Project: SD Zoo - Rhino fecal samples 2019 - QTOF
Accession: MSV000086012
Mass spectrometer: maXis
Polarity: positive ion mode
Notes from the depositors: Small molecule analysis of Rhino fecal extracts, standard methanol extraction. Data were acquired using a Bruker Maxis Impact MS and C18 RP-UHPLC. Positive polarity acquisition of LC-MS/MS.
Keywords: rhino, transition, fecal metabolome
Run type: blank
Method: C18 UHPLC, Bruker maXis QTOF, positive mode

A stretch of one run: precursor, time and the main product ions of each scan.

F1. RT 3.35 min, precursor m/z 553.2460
553.246:100 495.243:17 437.243:6 496.246:4

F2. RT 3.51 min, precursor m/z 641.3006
641.299:100 583.294:19 584.301:3

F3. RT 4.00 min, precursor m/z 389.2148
389.215:100 331.209:35

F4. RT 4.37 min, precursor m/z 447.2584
447.257:100 389.257:24 273.180:5

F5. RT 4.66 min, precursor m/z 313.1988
313.199:100 271.154:13 131.006:3

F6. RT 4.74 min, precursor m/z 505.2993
505.298:100 447.292:15 448.299:8 215.056:4 112.991:4 107.087:4

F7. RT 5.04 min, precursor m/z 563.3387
563.340:100 505.335:13 506.331:4 309.105:4 250.180:4 331.213:4 157.014:3

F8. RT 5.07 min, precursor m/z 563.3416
563.338:100 505.331:7 177.092:3 374.993:3 187.027:3 167.060:3

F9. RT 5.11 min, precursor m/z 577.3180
577.321:100 505.300:40 506.305:13 153.054:8 519.339:7 447.288:6 331.164:6

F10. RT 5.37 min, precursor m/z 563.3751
563.377:100 561.361:25 503.312:4 123.079:4

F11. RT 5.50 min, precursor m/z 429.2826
429.283:100 387.234:12 388.240:2 133.069:1 181.082:1 175.044:1

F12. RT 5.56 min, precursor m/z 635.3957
635.399:100 563.382:21 564.391:7 633.318:4 295.138:4 565.389:3 306.859:3

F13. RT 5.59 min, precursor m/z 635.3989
635.397:100 563.376:23 564.375:7 341.163:3 219.099:2 582.302:2

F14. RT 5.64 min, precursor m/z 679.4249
679.424:100 211.098:4

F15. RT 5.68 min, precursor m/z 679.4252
679.422:100 123.043:6 265.107:5

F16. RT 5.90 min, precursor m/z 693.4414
693.440:100 621.421:11 691.357:4 691.860:3 437.195:3 622.424:3 209.073:2

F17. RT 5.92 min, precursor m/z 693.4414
693.438:100 621.430:18 209.081:8 691.355:7 622.429:5

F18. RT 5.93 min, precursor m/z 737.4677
737.466:100 735.383:7 123.042:5

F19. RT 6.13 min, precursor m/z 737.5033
737.503:100 463.201:1 323.144:1

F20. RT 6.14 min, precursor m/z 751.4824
751.483:100 680.464:8 679.461:7 123.042:4 749.886:4

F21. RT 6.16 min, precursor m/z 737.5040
737.502:100 197.078:1 123.041:1 237.107:1

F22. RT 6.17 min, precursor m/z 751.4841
751.483:100 679.470:5 211.092:3 216.928:3

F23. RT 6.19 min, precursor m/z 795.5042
795.513:100 793.416:6

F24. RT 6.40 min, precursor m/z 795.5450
795.546:100 793.511:2

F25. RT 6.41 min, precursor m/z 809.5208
809.527:100 457.022:3 164.922:3

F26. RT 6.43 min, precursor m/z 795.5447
795.546:100 357.153:1 417.200:1 793.439:1 117.091:1

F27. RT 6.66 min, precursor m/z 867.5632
867.563:100

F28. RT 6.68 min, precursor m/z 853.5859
853.586:100 297.134:1

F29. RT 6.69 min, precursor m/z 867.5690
867.565:100 295.111:6 469.207:6 795.550:5

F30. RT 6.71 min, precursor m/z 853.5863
853.588:100 421.240:1 251.127:1
